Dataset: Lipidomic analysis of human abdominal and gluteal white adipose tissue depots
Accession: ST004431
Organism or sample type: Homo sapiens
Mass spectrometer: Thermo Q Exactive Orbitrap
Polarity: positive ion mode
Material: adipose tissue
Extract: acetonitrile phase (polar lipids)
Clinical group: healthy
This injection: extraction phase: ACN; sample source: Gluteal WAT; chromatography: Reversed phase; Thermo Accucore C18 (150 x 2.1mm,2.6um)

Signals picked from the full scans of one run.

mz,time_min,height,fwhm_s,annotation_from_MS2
748.586,11.64,1.6e6,19,C41H82NO8P [M+H]+
752.560,11.73,1.7e6,16,
776.560,11.77,1.4e6,14,C45H79NO7P+
848.273,11.77,7.4e5,14,
744.557,11.82,7.5e6,14,C41H78NO8P [M+H]+
766.537,11.82,1.3e6,14,C41H78NNaO8P+
812.617,11.86,4.6e6,19,PC 38:3; C46H86NO8P [M+H]+
744.592,11.91,3.0e7,22,
684.205,11.91,1.1e7,13,
537.537,11.91,1.0e7,13,
559.519,11.91,5.9e6,13,
794.607,11.91,5.4e6,22,PC O-38:5; C46H84NO7P [M+H]+
582.595,11.91,2.0e6,13,
774.602,11.95,2.0e6,22,
718.576,12.09,8.3e6,21,PC O-32:1; C40H80NO7P [M+H]+
772.621,12.09,4.2e6,22,PC O-36:2; C44H86NO7P [M+H]+
740.559,12.09,7.1e5,24,
728.560,12.13,3.3e6,14,C41H79NO7P+
770.571,12.13,9.7e5,14,C43H80NO8P [M+H]+
750.542,12.13,6.2e5,14,C41H78NNaO7P+
752.560,12.22,1.8e7,13,
702.545,12.22,9.3e6,13,C39H77NO7P+
746.606,12.22,8.6e6,22,
770.607,12.22,6.7e6,24,
453.442,12.22,3.5e6,13,
774.542,12.22,3.0e6,13,
679.432,12.22,1.9e6,13,
724.527,12.22,1.7e6,13,C39H76NO7P [M+Na]+
796.524,12.22,1.2e6,13,
778.576,12.22,1.0e6,13,C45H81NO7P+
589.481,12.22,8.8e5,11,
724.491,12.22,7.7e5,11,
717.388,12.22,7.3e5,13,
796.622,12.27,1.6e6,27,
800.617,12.27,5.6e5,22,C45H87NO8P+
758.607,12.31,5.9e5,24,C43H84NO7P [M+H]+
720.591,12.36,1.9e6,24,
636.558,12.36,7.6e5,14,C39H74NO5+
641.513,12.36,7.2e5,14,
610.542,12.45,8.3e5,14,
615.498,12.45,7.6e5,14,
624.238,12.49,7.2e6,14,
814.633,12.49,8.3e5,51,PC 38:2; C46H88NO8P [M+H]+
728.561,12.54,4.4e6,17,C41H79NO7P+
750.543,12.54,8.2e5,17,C41H78NNaO7P+
811.670,12.63,6.4e6,25,SM 42:3;O2; C47H91N2O6P [M+H]+
833.652,12.63,6.6e5,19,C47H91N2O6P [M+Na]+
968.712,12.68,6.3e5,14,
788.618,12.72,3.1e7,19,C44H87NO8P+
810.600,12.72,2.8e6,22,
942.697,12.72,1.7e6,11,
754.576,12.81,7.9e5,16,C43H81NO7P+
762.602,12.86,3.0e6,22,PC 34:0; C42H84NO8P [M+H]+
746.572,12.95,7.4e6,13,
759.639,12.95,6.3e6,19,SM 38:1;O2; C43H87N2O6P [M+H]+
768.553,12.95,1.4e6,13,
781.622,12.95,6.5e5,13,C43H87N2O6P [M+Na]+
790.535,12.95,6.1e5,13,
785.655,12.99,1.1e7,21,SM 40:2;O2; C45H89N2O6P [M+H]+
807.636,12.99,1.2e6,21,C45H89N2NaO6P+
548.505,13.12,4.7e6,14,C35H66NO3+
569.435,13.12,3.2e6,14,
553.461,13.12,9.5e5,14,
576.537,13.12,8.3e5,14,
758.224,13.17,8.0e6,11,
772.623,13.49,1.2e6,27,PC O-36:2; C44H86NO7P [M+H]+
565.568,13.53,1.1e7,16,
587.550,13.53,7.9e6,14,
610.626,13.53,1.9e6,14,
617.513,13.67,7.9e5,11,
612.558,13.67,5.8e5,16,DG 34:1; C37H70O5 [M+NH4]+
730.576,13.71,2.2e6,13,C41H81NO7P+
773.656,13.71,2.0e6,21,SM 39:1;O2; C44H89N2O6P [M+H]+
698.257,13.76,9.2e6,13,
799.671,13.76,3.0e6,24,SM 41:2;O2; C46H91N2O6P [M+H]+
813.686,13.94,1.1e7,22,SM 42:2;O2; C47H93N2O6P [M+H]+
835.668,13.94,1.1e6,22,C47H93N2NaO6P+
481.474,13.98,7.5e6,13,C30H61N2O2+
832.242,14.30,3.2e6,14,
647.460,14.39,1.9e7,14,
787.670,14.44,2.4e7,19,
809.652,14.44,2.6e6,19,
772.276,14.92,5.7e6,13,
593.600,15.10,3.3e6,16,
615.582,15.10,2.4e6,16,
801.687,15.15,4.8e6,21,
906.262,15.28,1.1e6,13,
509.506,15.68,1.5e6,11,
815.702,15.81,6.0e6,24,SM 42:1;O2; C47H95N2O6P [M+H]+
837.684,15.81,6.8e5,24,
846.295,15.95,3.6e6,13,
980.281,16.22,7.7e5,11,
920.314,16.89,2.6e6,11,
1054.299,17.07,6.0e5,13,
721.579,17.20,9.6e5,16,
699.597,17.20,8.4e5,16,
994.332,17.69,1.8e6,14,
1068.351,18.45,9.5e5,13,
844.741,18.59,6.2e5,35,TG 50:4; C53H94O6 [M+NH4]+
818.725,18.63,1.0e6,19,
823.680,18.63,7.6e5,21,
792.709,18.72,5.6e5,35,TG 46:2; C49H90O6 [M+NH4]+
870.757,18.76,5.9e5,21,TG 52:5; C55H96O6 [M+NH4]+
896.770,18.94,5.7e5,21,TG 54:6; C57H98O6 [M+NH4]+
820.740,19.65,2.1e6,27,TG 48:2; C51H94O6 [M+NH4]+
825.696,19.65,1.6e6,32,C51H94O6 [M+Na]+
846.756,19.74,3.8e6,16,TG 50:3; C53H96O6 [M+NH4]+
851.711,19.74,2.8e6,16,C53H96O6 [M+Na]+
898.787,19.74,2.8e6,16,TG 54:5; C57H100O6 [M+NH4]+
903.742,19.74,2.1e6,16,C57H100O6 [M+Na]+
705.584,19.74,1.4e6,16,
794.725,19.74,1.2e6,27,
799.680,19.74,9.1e5,27,
700.628,19.74,7.8e5,16,
872.772,19.87,3.0e6,32,
877.727,19.87,2.4e6,32,
893.700,19.87,5.6e5,32,
900.803,20.67,7.2e6,13,
905.758,20.67,5.3e6,13,
921.732,20.67,1.0e6,13,
848.771,20.71,6.7e6,16,TG 50:2; C53H98O6 [M+NH4]+
853.727,20.71,4.8e6,16,C53H98O6 [M+Na]+
869.700,20.71,8.1e5,16,
874.787,20.80,1.1e7,13,
879.742,20.80,8.0e6,13,
822.756,20.85,3.2e6,13,TG 48:1; C51H96O6 [M+NH4]+
827.711,20.85,2.3e6,13,C51H96O6 [M+Na]+
895.716,20.85,1.4e6,13,
735.540,20.94,9.1e5,14,
796.740,21.07,8.4e5,16,TG 46:0; C49H94O6 [M+NH4]+
801.696,21.07,7.3e5,13,
902.819,21.60,5.7e6,16,TG 54:3; C57H104O6 [M+NH4]+
907.774,21.60,4.5e6,13,C57H104NaO6+
923.748,21.60,7.6e5,16,
876.803,21.74,1.2e7,13,TG 52:2; C55H102O6 [M+NH4]+
881.758,21.74,9.8e6,13,C55H102O6 [M+Na]+
897.732,21.74,1.6e6,13,
850.787,21.96,3.2e6,16,
855.743,21.96,2.7e6,16,
824.772,22.18,6.8e5,19,
904.834,22.80,1.0e6,16,TG 54:2; C57H106O6 [M+NH4]+
909.790,22.80,9.4e5,16,C57H106O6 [M+Na]+
878.819,22.98,6.8e5,16,TG 52:1; C55H104O6 [M+NH4]+
883.774,23.02,5.7e5,16,C55H104O6 [M+Na]+
392.288,27.54,1.6e6,802,
548.505,27.63,6.6e5,371,
395.364,27.80,7.1e5,1280,C24H47N2O2+
369.126,27.80,6.8e5,839,C21H22O4P+
327.079,27.85,1.2e6,815,
251.047,29.53,6.0e5,960,
329.006,29.70,1.2e6,791,
446.276,29.70,1.2e6,1102,C22H40NO8+
327.009,30.06,1.3e6,770,
279.160,30.06,1.3e6,842,C16H23O4+
418.244,30.81,1.1e6,947,C20H36NO8+
313.144,30.99,1.0e6,853,C19H20O4 [M+H]+
393.299,31.74,8.9e5,1224,
414.271,31.91,2.1e6,917,
420.886,32.05,1.7e6,307,
335.126,32.13,1.5e6,885,
312.363,32.18,6.2e5,1310,
422.883,32.18,5.3e5,297,
413.267,32.27,7.6e6,965,
441.299,32.35,6.9e5,709,
352.898,32.40,1.2e6,602,
488.874,32.49,1.3e6,284,
301.142,32.53,1.9e6,1046,
304.300,32.57,1.4e6,605,C21H38N [M]+
556.861,32.57,1.2e6,249,
624.849,32.57,1.0e6,215,
692.836,32.57,9.7e5,186,
760.824,32.57,7.8e5,143,
447.905,32.57,7.6e5,220,
828.811,32.57,6.6e5,74,
515.893,32.57,5.9e5,170,
583.880,32.57,5.5e5,79,
430.915,32.62,2.3e7,13,
498.902,32.62,1.6e7,13,
362.927,32.62,1.6e7,13,
566.890,32.62,1.3e7,13,
634.877,32.62,1.1e7,13,
702.865,32.62,9.5e6,13,
770.852,32.62,7.9e6,11,
838.840,32.62,6.4e6,11,
906.827,32.62,4.5e6,11,
974.815,32.62,3.6e6,11,
294.939,32.62,2.7e6,13,
1042.802,32.62,2.7e6,11,
1110.790,32.62,1.9e6,11,
736.858,32.62,1.6e6,11,
804.846,32.62,1.5e6,11,
872.833,32.62,1.4e6,11,
1178.778,32.62,1.1e6,11,
940.821,32.62,1.0e6,8,
270.978,32.62,8.7e5,48,
1008.808,32.62,8.3e5,8,
668.871,32.62,8.1e5,11,
451.231,32.62,6.7e5,236,
460.925,32.62,6.6e5,13,
423.200,32.62,6.4e5,255,
273.168,32.62,6.2e5,32,
1076.796,32.62,5.7e5,8,
446.889,32.66,1.2e6,11,
256.963,32.66,9.8e5,16,
378.901,32.66,8.6e5,11,
514.877,32.66,8.1e5,11,
582.864,32.66,7.2e5,11,
650.851,32.66,5.9e5,11,
300.896,32.71,1.5e6,11,
368.884,32.71,1.2e6,16,
436.871,32.71,1.1e6,16,
504.859,32.71,1.0e6,16,
572.847,32.71,8.0e5,16,
640.834,32.71,6.5e5,16,
